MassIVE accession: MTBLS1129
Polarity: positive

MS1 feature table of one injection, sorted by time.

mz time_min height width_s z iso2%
182.985 2.02 3.6e3 85 - -
239.969 2.03 6.7e3 5 - -
272.933 2.03 6.1e3 8 - -
326.144 2.03 3.9e3 2 - -
231.026 2.05 4.1e3 2 - -
247.128 2.05 3.0e3 2 - -
255.598 2.06 1.0e4 2 - -
273.061 2.06 6.1e3 2 - -
137.046 2.06 4.8e3 2 - -
325.914 2.06 2.5e3 3 - -
311.125 2.06 2.5e3 2 - -
220.026 2.07 7.6e3 2 - -
276.181 2.07 3.6e3 2 - -
195.963 2.07 3.8e3 25 - -
271.920 2.07 3.6e3 3 - -
230.889 2.07 3.0e3 70 - -
572.768 2.07 2.9e3 3 - -
239.969 2.08 7.8e3 3 - -
318.167 2.08 3.0e3 3 - -
231.907 2.09 4.8e3 7 - -
302.197 2.10 3.2e3 2 - -
220.117 2.11 1.7e4 1 - -
195.122 2.11 4.8e3 2 - -
242.100 2.11 4.7e3 2 - -
233.077 2.11 4.2e3 1 - -
218.977 2.11 3.0e3 10 - -
271.920 2.12 3.8e3 2 - -
272.936 2.12 7.6e3 7 - -
218.974 2.13 2.9e3 3 - -
252.074 2.14 1.8e4 2 - -
220.026 2.14 6.5e3 3 - -
468.068 2.14 2.6e3 2 - -
310.177 2.14 2.6e3 3 - -
409.172 2.15 2.7e3 2 2 -
258.979 2.15 2.7e3 9 - -
424.196 2.15 7.5e3 3 2 -
247.128 2.16 7.9e3 3 1 -
282.903 2.16 3.3e3 8 1 -
336.156 2.16 4.7e3 2 - -
431.534 2.17 9.2e3 2 3 -
231.910 2.17 5.1e3 7 - -
219.053 2.17 3.7e3 2 - -
157.083 2.17 3.6e3 3 - -
635.799 2.17 2.7e3 1 2 -
406.232 2.18 4.5e3 2 3 -
220.023 2.19 6.8e3 2 - -
271.916 2.19 4.0e3 5 - -
291.964 2.19 2.8e3 10 - -
207.111 2.20 1.7e4 2 1 -
201.044 2.20 4.9e3 2 - -
274.965 2.21 4.8e3 14 - -
275.990 2.21 2.5e3 3 - -
139.018 2.21 1.5e4 155 - -
230.889 2.21 3.1e3 7 - -
185.023 2.22 1.5e4 84 - -
241.999 2.22 3.0e3 4 - -
297.170 2.22 6.9e3 2 2 -
275.111 2.22 2.6e3 2 - -
231.907 2.24 5.3e3 4 - -
485.360 2.24 8.3e3 2 1 -
420.258 2.25 3.6e3 2 - -
279.096 2.26 6.6e3 5 1 -
70.013 2.26 6.4e3 122 - -
272.933 2.26 8.0e3 9 - -
202.014 2.26 7.7e3 119 - -
391.230 2.26 4.1e3 2 3 -
258.979 2.26 2.6e3 61 - -
272.936 2.27 8.1e3 12 - -
270.191 2.27 6.1e3 2 - -
239.969 2.27 8.5e3 8 - -
296.132 2.27 3.4e3 3 - -
213.116 2.27 2.7e3 5 - -
304.180 2.27 2.7e3 2 - -
229.152 2.28 2.7e3 2 - -
271.916 2.29 4.1e3 4 - -
239.966 2.29 8.7e3 4 - -
118.123 2.29 7.6e3 22 - -
529.290 2.29 5.6e3 2 3 -
275.987 2.29 2.6e3 5 - -
239.149 2.30 9.3e3 2 - -
201.110 2.30 5.5e3 3 - -
230.141 2.30 5.1e3 5 - -
424.250 2.30 3.7e3 2 3 -
282.907 2.30 3.6e3 14 - -
277.103 2.30 3.0e3 3 - -
360.019 2.30 1.3e4 3 1 47
320.080 2.30 7.3e3 3 1 -
204.045 2.30 2.6e3 52 - -
277.107 2.30 2.5e3 3 - -
203.034 2.31 7.9e3 39 - -
330.205 2.31 4.6e3 2 - -
353.218 2.31 3.7e3 4 - -
218.977 2.31 2.8e3 9 - -
231.910 2.31 5.5e3 5 - -
393.971 2.31 3.5e3 2 2 -
230.889 2.31 2.9e3 9 - -
394.220 2.32 2.9e3 3 - -
569.321 2.32 2.5e3 2 - -
524.963 2.32 3.0e3 3 3 -
346.223 2.33 1.4e4 2 1 -
447.990 2.33 2.7e3 2 2 -
448.240 2.33 2.5e3 3 - -
302.194 2.33 3.3e3 4 - -
498.263 2.33 2.7e3 3 - -
289.049 2.34 2.0e4 2 - -
159.092 2.34 1.5e4 2 - -
117.058 2.34 1.3e4 2 - -
132.081 2.34 1.3e4 2 - -
115.055 2.34 1.1e4 2 - -
227.081 2.34 9.4e3 2 - -
130.065 2.34 9.1e3 2 1 -
142.065 2.34 8.4e3 2 - -
373.002 2.34 8.2e3 2 1 -
188.318 2.34 8.1e3 2 - -
306.040 2.34 7.9e3 2 - -
243.044 2.34 7.3e3 2 - -
284.071 2.34 6.2e3 2 1 -
302.082 2.34 5.6e3 3 - -
145.085 2.34 5.6e3 1 - -
447.136 2.34 4.7e3 1 - -
622.827 2.34 3.9e3 3 - -
497.866 2.34 3.8e3 3 - -
160.076 2.34 3.6e3 2 - -
391.014 2.34 3.4e3 3 1 -
258.130 2.34 3.3e3 12 - -
273.071 2.34 3.2e3 2 - -
290.057 2.34 3.2e3 3 - -
341.011 2.34 3.2e3 2 - -
375.035 2.34 2.5e3 2 - -
622.328 2.34 1.1e4 2 - -
622.077 2.34 7.4e3 3 2 -
498.063 2.34 4.8e3 3 - -
311.032 2.34 3.2e3 2 - -
178.135 2.34 3.1e3 5 - -
193.522 2.34 2.9e3 2 - -
631.813 2.34 2.8e3 2 2 -
590.657 2.34 2.6e3 1 - -
261.143 2.35 7.2e3 2 - -
590.314 2.35 3.5e3 3 - -
439.241 2.36 6.5e3 2 3 -
640.086 2.37 2.8e3 3 - -
386.630 2.37 5.2e3 2 2 -
734.301 2.37 5.0e3 2 - -
220.026 2.38 5.5e3 6 - -
441.331 2.38 1.1e4 2 - -
221.169 2.38 7.8e3 2 2 -
475.254 2.38 6.8e3 2 2 -
475.503 2.38 6.8e3 2 - -
633.333 2.38 5.1e3 3 3 -
494.020 2.38 3.0e3 2 - -
428.726 2.38 3.0e3 3 2 -
484.741 2.38 2.6e3 3 - -
658.838 2.38 2.6e3 5 2 -
493.767 2.38 2.5e3 3 2 -
114.092 2.39 3.2e3 3 - -
218.974 2.39 3.0e3 6 - -
532.533 2.39 2.6e3 2 2 -
126.990 2.40 4.3e3 35 - -
509.606 2.40 2.5e3 2 3 -
437.261 2.40 1.4e4 2 2 -
602.566 2.40 2.8e3 2 - -
602.312 2.40 2.7e3 3 2 -
459.243 2.40 2.7e3 3 - -
439.099 2.40 2.6e3 5 - -
448.251 2.40 2.5e3 3 - -
522.782 2.41 5.2e3 2 2 -
590.302 2.41 2.6e3 3 - -
275.987 2.41 2.5e3 13 - -
412.560 2.41 3.9e3 5 2 -
201.103 2.41 2.8e3 3 - -
346.223 2.41 2.7e3 3 - -
261.143 2.42 1.5e4 2 1 -
271.916 2.42 4.2e3 10 - -
281.058 2.42 4.0e3 2 - -
272.936 2.42 9.1e3 7 - -
547.622 2.43 1.4e4 2 3 -
279.096 2.43 5.9e3 3 - -
560.273 2.43 3.1e3 3 - -
241.995 2.43 3.0e3 2 - -
384.771 2.43 2.5e3 2 2 -
420.454 2.43 2.5e3 2 - -
258.133 2.43 2.8e3 3 - -
820.930 2.43 2.8e3 3 - -
283.175 2.44 1.3e4 2 1 -
239.966 2.44 1.0e4 8 - -
173.930 2.44 2.8e3 34 - -
529.789 2.44 1.9e4 2 2 -
686.316 2.44 9.5e3 2 1 13
362.637 2.44 5.7e3 3 2 -
366.178 2.44 2.7e3 2 3 -
265.196 2.44 2.7e3 2 - -
155.155 2.45 4.9e3 2 - -
571.302 2.45 3.1e3 3 - -
381.611 2.45 2.7e3 3 - -
504.939 2.45 4.9e3 3 - -
316.212 2.46 1.1e4 2 1 -
201.109 2.46 3.7e3 2 - -
279.688 2.46 3.7e3 3 - -
249.918 2.46 2.6e3 17 - -
547.951 2.47 1.2e4 5 3 -
